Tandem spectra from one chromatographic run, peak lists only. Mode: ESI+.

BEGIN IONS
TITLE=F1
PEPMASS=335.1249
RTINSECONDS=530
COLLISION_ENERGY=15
120.0707 37
134.8733 35
145.9965 35
159.0753 37
169.9893 49
173.1784 37
185.8880 35
198.8309 44
215.0571 66
226.8289 51
238.8999 48
244.1171 49
249.0448 57
291.1683 38
291.3260 53
293.0883 37
305.9056 47
335.1239 100
END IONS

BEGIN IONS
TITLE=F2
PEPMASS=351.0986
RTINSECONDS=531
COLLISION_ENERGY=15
136.1298 51
173.1139 49
177.9837 36
180.8690 38
190.8567 58
192.0483 56
201.0882 100
203.1233 71
235.0957 51
245.9344 62
247.8472 44
256.1212 62
268.1441 47
293.9935 42
305.1148 89
311.2033 40
325.1236 58
339.9055 42
END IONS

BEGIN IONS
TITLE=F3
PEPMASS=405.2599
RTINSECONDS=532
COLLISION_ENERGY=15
118.9987 13
149.9852 11
166.0571 12
170.8004 13
189.0710 12
198.8757 25
202.0457 23
231.1050 10
243.2276 26
245.9671 10
292.9487 24
308.2032 13
317.2049 16
318.1093 28
349.1178 11
370.1521 12
370.7577 9
405.2628 100
END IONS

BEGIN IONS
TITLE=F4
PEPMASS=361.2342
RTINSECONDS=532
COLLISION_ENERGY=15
137.0721 18
164.9324 26
172.1140 15
229.1977 17
240.0932 33
242.1481 24
243.1013 27
251.1275 38
318.1795 18
352.1035 21
361.2358 100
END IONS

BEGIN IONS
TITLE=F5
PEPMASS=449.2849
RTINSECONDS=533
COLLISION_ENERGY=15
156.0398 18
178.1667 17
183.1191 17
184.8867 18
202.8823 13
277.7860 13
311.1224 21
343.1224 13
371.1674 16
378.1935 19
397.8071 19
449.2855 100
END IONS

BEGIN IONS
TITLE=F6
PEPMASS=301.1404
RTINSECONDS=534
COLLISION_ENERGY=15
113.8592 96
121.8770 55
122.0580 59
154.9852 76
160.0028 65
192.8525 100
210.0679 92
212.9206 73
224.8552 55
230.2221 63
259.0254 61
265.9156 76
269.0790 57
272.3343 75
276.7928 57
291.0125 55
298.3471 67
301.1445 86
END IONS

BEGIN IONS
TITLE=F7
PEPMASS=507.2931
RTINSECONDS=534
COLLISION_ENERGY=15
113.0587 19
203.7722 13
212.8949 13
222.1315 15
230.0827 8
252.7891 11
293.9270 20
323.1090 11
363.4249 8
387.0247 8
415.9703 8
429.3507 10
431.4272 9
466.9050 12
491.3631 9
493.2675 16
498.8463 13
507.2956 100
END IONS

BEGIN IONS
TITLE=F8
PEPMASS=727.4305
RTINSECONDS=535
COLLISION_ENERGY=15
121.0655 6
295.8215 6
310.8601 8
422.3018 7
463.2524 7
500.7333 6
522.1084 17
526.7630 6
530.6679 69
551.2920 6
562.7042 12
615.1115 7
645.2529 7
646.8695 10
678.2977 6
715.2456 10
722.9825 8
727.4314 100
END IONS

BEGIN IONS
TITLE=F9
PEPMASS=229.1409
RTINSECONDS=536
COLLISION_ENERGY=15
104.0534 60
106.0718 42
124.9703 40
127.0556 66
131.0497 96
132.0794 38
147.0796 34
150.9674 32
151.0394 40
157.0664 32
165.9621 66
174.1216 40
186.1255 40
189.1060 32
190.1419 60
229.1397 100
END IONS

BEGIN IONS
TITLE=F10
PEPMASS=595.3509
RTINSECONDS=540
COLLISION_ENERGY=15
121.0268 13
158.9601 9
232.8793 8
283.2643 11
311.1569 9
323.7771 10
331.1765 9
360.7683 9
377.2156 8
464.0517 15
497.5060 8
517.7484 21
533.2038 8
547.1766 13
556.6682 8
572.0195 9
574.0016 26
595.3553 100
END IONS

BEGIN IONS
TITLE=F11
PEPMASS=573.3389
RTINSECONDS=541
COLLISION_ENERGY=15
169.0407 7
184.8898 16
203.1537 12
221.0012 12
227.1335 18
292.9127 13
305.1579 17
339.8103 7
375.0479 8
384.1234 7
421.7233 8
424.9142 7
433.2498 8
446.9206 8
457.0783 8
501.0511 9
538.3277 8
573.3392 100
END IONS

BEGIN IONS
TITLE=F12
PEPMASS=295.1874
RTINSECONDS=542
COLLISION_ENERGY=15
119.1246 63
120.0599 59
151.1925 100
177.8589 75
186.2204 78
203.0877 61
209.0466 63
212.8962 59
216.8894 73
235.2850 65
236.0115 63
237.1745 61
243.1503 61
246.1298 67
248.8321 80
259.8667 67
260.7108 65
273.8103 71
END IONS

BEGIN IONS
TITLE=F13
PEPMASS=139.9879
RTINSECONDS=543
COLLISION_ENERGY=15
116.2403 43
123.0513 86
131.4459 100
END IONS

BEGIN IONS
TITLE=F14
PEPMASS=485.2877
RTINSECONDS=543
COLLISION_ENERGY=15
134.0227 16
195.9723 12
199.0899 14
200.8607 14
231.0112 13
284.8109 15
308.9865 13
344.9714 27
395.9800 19
401.6932 18
405.2194 14
413.9610 21
436.2205 25
447.1796 14
455.3881 19
471.7153 17
485.2834 80
485.2941 100
END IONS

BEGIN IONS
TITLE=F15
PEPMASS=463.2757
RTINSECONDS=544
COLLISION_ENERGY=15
153.0719 7
161.0827 13
171.0661 7
175.1119 14
199.0905 9
202.8677 14
202.8813 11
234.1231 7
279.1859 9
292.2955 11
329.9385 19
339.2621 7
371.0735 9
397.1421 13
417.8960 10
425.0294 8
447.3004 14
463.2705 100
END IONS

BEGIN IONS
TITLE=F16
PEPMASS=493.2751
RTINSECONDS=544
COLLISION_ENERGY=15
133.0749 28
149.0471 100
184.0486 32
184.8890 24
218.8443 17
283.1559 34
308.1521 18
337.2231 28
337.4143 18
344.7889 27
358.1112 23
380.8279 24
416.3443 38
417.7895 28
419.2189 18
END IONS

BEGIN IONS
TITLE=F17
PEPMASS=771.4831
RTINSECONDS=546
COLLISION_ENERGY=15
263.9023 1
339.2248 1
342.3137 1
446.6576 1
459.5478 1
502.7281 1
530.6011 1
552.9326 1
623.2736 1
633.1179 1
647.8078 1
664.9952 1
678.1608 12
685.3710 4
700.0079 1
727.1749 1
755.1411 4
771.4845 100
END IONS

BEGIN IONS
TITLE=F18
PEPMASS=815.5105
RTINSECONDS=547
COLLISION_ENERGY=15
184.0703 6
285.8228 10
334.7540 8
345.2373 15
347.7780 7
359.8388 7
388.7753 10
407.1167 6
451.7752 6
463.2501 19
578.6449 9
633.5756 12
640.7751 8
703.8525 7
732.5516 7
748.4297 9
815.5007 45
815.5187 100
END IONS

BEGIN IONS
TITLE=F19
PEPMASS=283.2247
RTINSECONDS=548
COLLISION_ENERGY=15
109.0126 47
121.1012 66
129.0713 37
134.0939 100
135.1036 69
149.1357 80
169.0880 32
171.1156 39
174.8639 83
176.8553 98
176.8588 49
196.0915 32
203.8604 41
210.1274 56
226.1251 37
227.2031 65
265.2566 44
283.2259 58
END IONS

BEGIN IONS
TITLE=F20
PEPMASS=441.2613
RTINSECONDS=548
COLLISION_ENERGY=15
106.9638 29
170.9946 39
184.9743 29
202.0612 49
237.8887 31
265.2495 53
273.1671 55
274.1767 49
316.0859 100
329.1435 39
331.0535 53
339.2809 92
377.7659 59
END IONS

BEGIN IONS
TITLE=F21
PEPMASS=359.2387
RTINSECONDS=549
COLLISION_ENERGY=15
119.0883 11
238.8636 4
248.7908 8
276.0644 4
292.1982 4
311.0831 6
345.0284 6
359.2381 100
END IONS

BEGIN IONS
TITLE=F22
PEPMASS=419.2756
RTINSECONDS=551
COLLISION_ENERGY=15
112.0511 1
128.0389 1
135.9848 1
148.9922 1
203.0442 1
208.1698 1
260.8788 1
266.2474 1
286.8399 1
293.1317 3
328.1165 1
355.3095 1
376.2574 2
378.4650 1
389.1645 1
403.9647 1
419.2748 100
END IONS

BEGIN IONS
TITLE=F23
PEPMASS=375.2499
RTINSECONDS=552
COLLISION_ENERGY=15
171.0803 2
184.8857 2
184.8926 2
199.1294 1
249.1096 7
250.1129 2
251.1178 2
259.2679 1
276.1733 1
277.2967 1
279.1591 2
289.0117 3
289.1453 1
302.1921 3
303.2349 1
341.8797 3
353.9804 2
375.2487 100
END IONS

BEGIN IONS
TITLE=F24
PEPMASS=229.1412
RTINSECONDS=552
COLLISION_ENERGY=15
130.0752 27
133.0896 49
137.0710 33
138.0984 53
142.0866 29
145.0748 35
148.0724 37
164.9176 37
173.0524 100
174.1279 94
179.0611 35
186.1157 45
187.1072 35
189.1487 49
212.0516 53
215.0732 41
215.0830 29
229.1430 98
END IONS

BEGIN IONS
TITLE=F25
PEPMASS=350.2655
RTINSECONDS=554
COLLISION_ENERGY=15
124.8707 73
143.9482 77
144.1313 56
158.1906 56
166.9175 58
181.2032 70
226.1785 100
229.2875 66
230.8259 67
237.8498 67
267.7722 86
275.3338 64
275.9228 64
284.8445 58
287.7927 61
304.2608 72
322.3923 66
348.3673 73
END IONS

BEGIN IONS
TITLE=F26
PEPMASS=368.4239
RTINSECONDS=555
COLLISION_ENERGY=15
117.9682 3
119.0905 3
120.0909 3
131.0873 4
146.1039 2
152.0967 3
184.2006 2
184.8895 3
203.1803 4
282.1789 2
311.2033 6
313.3777 9
324.3240 3
325.2077 2
331.2243 2
368.4211 100
END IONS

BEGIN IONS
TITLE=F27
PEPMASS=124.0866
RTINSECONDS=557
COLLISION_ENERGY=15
108.1641 34
124.0870 100
END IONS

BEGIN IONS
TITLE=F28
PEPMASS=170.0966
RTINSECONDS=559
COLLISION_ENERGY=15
109.8949 44
114.1015 33
116.0585 31
118.0852 33
125.1560 61
125.9078 32
127.0532 34
128.1152 41
132.0555 74
152.1583 33
154.9566 26
155.0708 28
155.1662 26
158.0983 67
162.1733 39
163.1880 72
166.8752 85
170.0985 100
END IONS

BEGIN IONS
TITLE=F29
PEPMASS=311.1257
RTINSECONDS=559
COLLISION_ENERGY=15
126.9693 66
144.0513 38
148.1142 36
157.0529 51
161.1177 55
173.0728 66
185.1215 38
213.1272 43
228.0914 60
258.9164 72
260.8613 42
265.1600 100
266.1232 34
276.2097 38
277.1462 36
280.0382 79
END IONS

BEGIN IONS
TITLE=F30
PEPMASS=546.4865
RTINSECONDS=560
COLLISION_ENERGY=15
122.0677 7
203.0317 7
211.1554 6
237.1039 7
247.0927 7
305.1396 10
325.2064 8
339.1630 10
355.7919 6
416.3213 9
432.7813 9
441.4031 6
492.4588 7
501.3384 10
507.2690 7
511.4750 6
526.3130 13
546.4857 100
END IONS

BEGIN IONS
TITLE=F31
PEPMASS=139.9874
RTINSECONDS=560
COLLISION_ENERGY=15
105.6945 100
END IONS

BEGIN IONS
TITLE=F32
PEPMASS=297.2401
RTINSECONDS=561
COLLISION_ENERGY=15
114.9580 13
120.0435 25
125.0931 12
147.0831 33
159.0919 12
161.1021 21
166.8994 8
170.8775 15
182.0707 12
187.1092 19
197.0944 16
216.8891 8
217.8894 13
223.0789 14
241.0934 13
242.0968 13
254.2453 12
297.2363 100
END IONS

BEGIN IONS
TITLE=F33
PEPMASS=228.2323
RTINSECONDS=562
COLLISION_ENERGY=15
123.9663 35
127.9247 35
127.9414 35
130.0390 68
133.0519 42
136.0096 50
147.0024 35
153.8076 43
166.9513 42
171.0748 39
175.8053 46
191.9398 35
201.0746 38
215.8080 43
217.1430 35
221.0206 47
226.2255 65
228.2356 100
END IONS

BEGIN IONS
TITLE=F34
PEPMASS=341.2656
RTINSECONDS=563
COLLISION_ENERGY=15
126.9665 4
142.0504 6
155.8806 3
156.9855 3
163.0748 4
200.1152 4
237.0836 5
238.1043 4
239.0242 4
241.2308 4
261.1109 5
262.8617 3
271.2119 6
274.1414 4
312.8132 4
316.3879 5
332.3065 5
341.2637 100
END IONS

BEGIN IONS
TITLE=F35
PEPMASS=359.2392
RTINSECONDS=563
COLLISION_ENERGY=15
119.0847 16
124.0485 4
134.9875 4
159.9309 5
197.0868 6
200.1089 6
215.0304 5
228.0986 4
247.8331 7
251.0487 6
255.0974 7
272.9141 5
273.2211 5
274.1429 4
280.9847 6
319.2159 5
332.2054 11
359.2411 100
END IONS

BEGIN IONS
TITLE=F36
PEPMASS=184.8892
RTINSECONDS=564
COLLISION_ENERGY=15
115.1263 100
143.0783 76
153.0660 62
179.0905 76
END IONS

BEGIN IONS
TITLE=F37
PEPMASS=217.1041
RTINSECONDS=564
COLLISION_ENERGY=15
105.0691 28
109.0760 34
128.0620 96
132.0784 46
136.0880 28
141.0363 40
143.0723 30
159.0877 28
160.0997 32
162.0935 91
162.1018 40
163.1197 32
177.0446 36
187.1252 100
191.1195 52
201.0459 32
217.1035 66
END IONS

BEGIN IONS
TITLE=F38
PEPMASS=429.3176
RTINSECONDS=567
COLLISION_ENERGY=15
311.2976 1
429.3170 100
END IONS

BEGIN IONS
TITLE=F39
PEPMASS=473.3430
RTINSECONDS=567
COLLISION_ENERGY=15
136.8374 1
162.0857 2
168.9803 1
174.9961 1
184.8853 1
194.9548 1
231.1516 1
270.9933 1
274.8771 1
286.7105 1
303.8032 2
340.0898 1
380.0295 1
383.7575 1
407.1830 1
457.2180 1
460.0361 1
473.3429 100
END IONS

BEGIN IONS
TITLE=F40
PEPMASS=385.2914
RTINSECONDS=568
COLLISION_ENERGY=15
127.9786 1
139.1710 1
184.8869 1
249.1015 1
270.7451 1
276.0790 1
279.1269 1
283.9896 1
327.1840 1
330.7676 1
341.2542 1
343.1313 2
343.1391 1
345.2352 1
357.0874 1
367.3405 1
375.0372 1
385.2916 100
END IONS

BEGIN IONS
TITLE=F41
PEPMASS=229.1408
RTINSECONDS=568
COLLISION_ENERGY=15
108.0795 28
114.0588 31
117.0564 100
117.1087 18
129.0662 29
148.0896 58
174.1263 24
186.0804 38
187.0087 45
189.1372 24
213.0555 44
229.1423 55
END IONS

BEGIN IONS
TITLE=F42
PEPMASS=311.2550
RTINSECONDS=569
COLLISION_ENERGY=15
157.8373 52
161.0980 100
162.0996 43
183.0953 93
185.0194 55
196.1835 59
208.0860 62
213.1480 69
215.7805 38
232.2128 98
253.1100 95
254.1387 71
283.1345 57
END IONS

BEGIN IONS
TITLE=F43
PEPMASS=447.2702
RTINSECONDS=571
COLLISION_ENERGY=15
121.9157 6
142.9400 7
176.9822 6
184.8870 10
200.8640 13
263.2356 6
284.0642 6
286.1993 11
315.1821 5
323.1239 7
329.6506 5
331.0208 6
335.8707 8
336.0799 9
342.3624 5
362.1686 7
432.2768 6
447.2691 100
END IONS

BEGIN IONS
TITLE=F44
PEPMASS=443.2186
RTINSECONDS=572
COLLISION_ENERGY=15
112.8948 40
133.0137 47
174.0126 69
180.9054 67
183.0639 100
184.8897 44
198.8709 56
227.1308 56
233.0410 58
233.0794 60
289.1098 58
313.3285 44
325.2734 44
333.3561 62
344.7890 44
375.0752 76
433.7092 58
439.4923 58
END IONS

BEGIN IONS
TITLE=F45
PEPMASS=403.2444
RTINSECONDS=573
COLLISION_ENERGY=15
174.9869 9
195.9172 8
198.8710 10
210.7871 13
264.9821 25
277.1059 12
283.2623 24
302.8115 32
331.2128 14
337.6835 11
338.0328 12
349.1889 10
363.3882 16
384.4660 13
384.7139 12
389.2084 13
398.2011 10
403.2440 100
END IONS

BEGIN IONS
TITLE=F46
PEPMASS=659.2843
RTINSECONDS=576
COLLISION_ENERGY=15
265.1713 46
292.2017 37
303.7843 52
319.9271 50
324.1275 85
328.8083 37
355.7917 71
366.1007 40
375.8470 38
386.8020 56
424.1171 42
474.7444 54
525.1893 56
546.6707 58
557.1189 38
577.2930 38
581.2610 100
659.2795 52
END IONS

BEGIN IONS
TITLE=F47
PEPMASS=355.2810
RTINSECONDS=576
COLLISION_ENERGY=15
103.0718 2
149.0717 1
158.9237 1
173.0791 2
184.8869 1
198.1024 1
277.1220 1
294.1239 1
297.1084 1
310.2188 1
312.0464 1
314.9261 1
325.3191 1
355.2809 100
END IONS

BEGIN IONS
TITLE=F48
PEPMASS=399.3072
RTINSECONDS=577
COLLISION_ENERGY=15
102.0677 17
109.0650 12
174.0819 11
202.8885 17
210.9309 27
217.1085 17
231.0895 31
250.0723 19
252.9130 13
255.1141 11
271.1336 18
272.3045 15
340.7872 11
354.1663 17
359.2175 15
363.3136 31
381.4468 15
399.3113 100
END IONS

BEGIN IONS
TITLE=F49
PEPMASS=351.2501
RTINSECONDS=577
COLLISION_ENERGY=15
129.9076 21
135.0038 35
137.8372 41
145.1012 23
173.1199 38
175.1406 43
196.0885 45
210.1149 29
215.8859 65
240.0848 27
249.2232 25
250.1088 27
263.2708 33
269.7391 35
281.1241 35
311.2515 100
313.2068 24
333.2084 35
END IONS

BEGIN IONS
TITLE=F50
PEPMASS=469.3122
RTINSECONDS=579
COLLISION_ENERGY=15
141.1297 3
147.8569 3
154.9129 3
188.7792 3
216.9227 3
292.0877 3
301.0850 6
316.6935 5
318.2387 3
325.1955 3
417.4931 3
432.0057 3
437.1660 3
448.0406 3
459.0381 3
459.0517 3
460.4985 3
469.3114 100
END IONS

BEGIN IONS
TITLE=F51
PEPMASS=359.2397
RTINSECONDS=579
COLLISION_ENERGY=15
107.0622 5
146.9645 7
156.9353 5
158.0302 10
162.1275 4
189.9903 5
198.9792 4
211.2170 6
218.1095 4
235.8094 7
255.2273 10
268.3000 4
279.1291 4
304.0626 6
313.9701 6
316.1100 6
317.1109 4
359.2393 100
END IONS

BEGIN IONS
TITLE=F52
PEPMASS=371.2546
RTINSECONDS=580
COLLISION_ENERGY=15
112.8993 68
125.0938 78
147.1087 46
153.0877 56
157.1017 49
268.2694 68
284.2836 37
284.8439 51
312.1411 61
327.2286 100
END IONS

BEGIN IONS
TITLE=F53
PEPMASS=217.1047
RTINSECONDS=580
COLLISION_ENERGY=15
107.0698 26
109.0592 26
115.0540 28
129.0570 23
131.0600 52
137.0183 23
146.0964 25
147.0629 25
148.1123 48
152.1178 45
156.0427 62
160.1020 28
162.1275 29
163.0297 38
165.0765 70
173.0786 39
177.1119 43
217.1047 100
END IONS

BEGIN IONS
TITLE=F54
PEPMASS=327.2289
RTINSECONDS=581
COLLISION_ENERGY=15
171.0811 94
171.0895 47
174.8662 59
175.0532 50
184.8897 91
185.0405 69
195.8257 75
197.1101 53
204.1232 62
213.0726 81
220.1057 47
235.8907 47
236.1058 100
301.1682 62
END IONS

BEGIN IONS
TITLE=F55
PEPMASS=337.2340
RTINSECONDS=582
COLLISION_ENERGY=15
101.9583 29
104.9628 22
123.0652 21
164.9783 23
170.9061 50
180.0300 21
197.1441 21
199.0547 27
210.8251 23
252.0175 21
270.0480 28
282.3275 25
296.1766 23
297.2587 23
313.2444 21
317.1972 28
332.7125 44
337.2314 100
END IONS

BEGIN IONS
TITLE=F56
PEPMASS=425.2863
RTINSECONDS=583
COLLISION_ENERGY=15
172.1515 32
184.8897 37
211.9023 40
232.0162 29
273.0298 48
297.2410 35
307.0724 37
323.7388 36
336.1090 40
344.1320 29
353.2462 43
383.1861 51
383.2458 27
386.1738 53
396.2323 28
402.3417 28
408.6511 55
425.2851 100
END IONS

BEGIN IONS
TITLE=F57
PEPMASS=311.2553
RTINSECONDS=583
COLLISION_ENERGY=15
147.0815 35
148.9590 32
156.0930 25
177.1158 55
208.1209 39
267.1610 34
270.2801 37
294.1426 30
311.2577 100
END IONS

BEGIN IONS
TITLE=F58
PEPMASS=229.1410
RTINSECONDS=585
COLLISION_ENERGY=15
107.0604 24
116.0585 49
119.0841 19
134.0795 24
137.0984 25
147.0887 41
149.0851 42
149.1113 23
150.1269 23
159.0946 45
170.0928 37
174.0866 40
175.1002 22
182.0890 19
186.1149 20
189.1126 34
212.1193 19
229.1428 100
END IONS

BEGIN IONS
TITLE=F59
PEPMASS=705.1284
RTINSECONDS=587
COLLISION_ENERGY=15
184.8933 43
216.8364 57
291.7725 33
294.0734 38
299.9507 37
317.7572 38
346.7926 40
350.8814 33
368.7751 47
415.3285 37
473.2785 47
481.2921 71
509.4567 36
526.1129 42
529.7722 34
607.5745 34
632.6299 35
705.1187 100
END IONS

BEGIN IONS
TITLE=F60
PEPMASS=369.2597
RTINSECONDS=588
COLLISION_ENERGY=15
116.9890 40
153.0715 32
172.0568 23
182.1124 28
187.0964 38
231.0983 22
266.9993 23
267.9987 26
283.2644 20
291.1432 20
303.3148 24
308.0519 22
310.0860 23
312.3226 24
324.3204 77
325.3285 32
329.1635 34
369.2552 100
END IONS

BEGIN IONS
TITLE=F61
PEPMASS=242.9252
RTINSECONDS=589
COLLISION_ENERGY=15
123.0801 64
124.0879 54
131.0879 49
137.9236 41
145.1038 56
163.1000 49
170.0819 54
173.1089 41
175.0747 54
175.1059 46
185.1096 97
186.1005 49
201.1386 54
202.0993 69
203.1720 100
224.2394 38
226.1482 77
227.1391 38
END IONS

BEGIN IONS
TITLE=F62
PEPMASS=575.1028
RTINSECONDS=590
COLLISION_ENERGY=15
129.0192 64
133.8751 79
151.8288 66
174.8392 66
176.2069 89
208.0398 75
305.1343 87
356.9312 67
372.9450 100
383.8108 98
383.8537 64
440.0782 82
501.0692 75
509.9995 64
516.4891 64
529.4450 67
541.2166 84
555.8956 80
END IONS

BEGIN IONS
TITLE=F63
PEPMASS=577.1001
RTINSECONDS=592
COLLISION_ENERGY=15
135.9321 31
149.0468 55
216.8376 100
224.0266 31
231.0968 43
234.8011 33
247.0170 27
279.2830 28
339.4132 73
357.1744 55
365.8770 27
369.0301 37
435.1807 36
440.8018 43
441.2153 31
509.2051 34
522.9550 48
535.7395 72
END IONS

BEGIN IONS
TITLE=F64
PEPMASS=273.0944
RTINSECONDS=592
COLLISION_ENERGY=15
105.0344 45
105.0702 83
116.0709 100
131.0629 51
136.1011 32
161.1060 32
173.0705 32
174.0894 77
188.0951 40
204.0918 34
219.1040 43
231.0834 47
234.1216 51
256.1421 38
260.2580 43
END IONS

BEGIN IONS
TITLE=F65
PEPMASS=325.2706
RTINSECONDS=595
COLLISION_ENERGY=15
121.0541 30
183.2266 25
186.2228 30
195.9851 26
201.1131 29
210.7932 34
223.1029 24
231.8268 23
235.8678 35
239.9667 28
245.8968 33
259.0760 45
264.8963 23
268.1321 28
279.2182 31
290.7174 24
314.0283 44
325.2703 100
END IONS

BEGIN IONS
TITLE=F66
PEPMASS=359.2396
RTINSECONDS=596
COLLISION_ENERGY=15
119.0871 7
122.9225 4
135.0023 6
163.1019 4
165.0986 4
168.8932 4
184.8879 4
234.8102 5
240.0747 5
278.2473 6
298.1184 5
298.3373 4
299.1624 4
300.1457 5
321.2505 5
335.2005 15
356.0740 5
359.2377 100
END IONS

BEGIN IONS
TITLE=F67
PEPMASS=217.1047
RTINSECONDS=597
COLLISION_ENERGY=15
108.0672 24
108.0801 59
121.0649 24
127.0566 24
129.0665 33
135.0735 24
142.0661 35
148.0887 32
149.1065 54
158.0660 30
159.0188 22
161.1078 51
166.0981 44
174.1010 29
175.1089 100
178.1645 22
188.0682 41
191.0713 59
END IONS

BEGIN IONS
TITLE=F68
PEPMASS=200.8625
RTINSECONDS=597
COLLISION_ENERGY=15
124.0753 67
128.0616 50
136.1146 89
148.0834 61
154.0656 100
159.0929 61
162.1018 71
185.1048 54
186.1162 60
END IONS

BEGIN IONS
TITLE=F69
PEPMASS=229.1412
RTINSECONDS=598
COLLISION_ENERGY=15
109.0748 57
109.8734 60
123.0941 54
142.0634 44
144.0808 94
155.8593 100
161.0905 62
171.0948 37
172.0882 40
172.8305 48
174.1262 51
177.0254 43
180.2254 40
183.9785 48
186.1035 51
216.7787 42
221.9640 78
223.7756 54
END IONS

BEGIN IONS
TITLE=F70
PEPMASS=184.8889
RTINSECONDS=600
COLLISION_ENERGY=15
107.0614 78
111.0286 70
129.0679 46
130.0665 68
144.0837 89
145.0788 43
147.0930 49
148.0754 59
157.0419 57
159.0896 41
162.1030 100
166.0680 92
169.0881 41
170.0711 41
171.0924 41
171.1034 46
172.0710 81
END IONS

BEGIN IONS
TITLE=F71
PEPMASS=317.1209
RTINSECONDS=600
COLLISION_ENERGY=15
109.9975 27
121.0764 16
126.0550 11
172.0912 10
189.1284 9
202.8886 6
217.0819 11
225.1280 7
236.0910 8
248.1706 8
256.1576 6
281.7035 10
290.0991 17
303.1711 14
317.1192 100
END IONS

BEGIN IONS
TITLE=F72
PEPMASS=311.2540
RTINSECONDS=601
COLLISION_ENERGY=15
109.1025 52
141.0695 66
186.9129 76
190.1239 76
253.1327 86
254.1641 50
271.2812 66
276.1844 86
309.2970 73
311.2542 100
END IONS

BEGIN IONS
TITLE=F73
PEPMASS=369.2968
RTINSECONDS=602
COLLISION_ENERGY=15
103.0025 4
132.1225 3
133.9510 3
160.0802 3
176.9790 8
201.8626 7
206.0624 4
241.9990 3
253.1743 3
264.1463 5
279.9527 3
284.2695 3
291.0185 4
309.9057 3
332.6805 5
340.0896 3
348.7439 4
369.2956 100
END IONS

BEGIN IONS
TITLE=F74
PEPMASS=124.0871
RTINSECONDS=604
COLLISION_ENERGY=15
108.2664 38
124.0867 100
END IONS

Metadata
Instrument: Waters SYNAPT G2-S
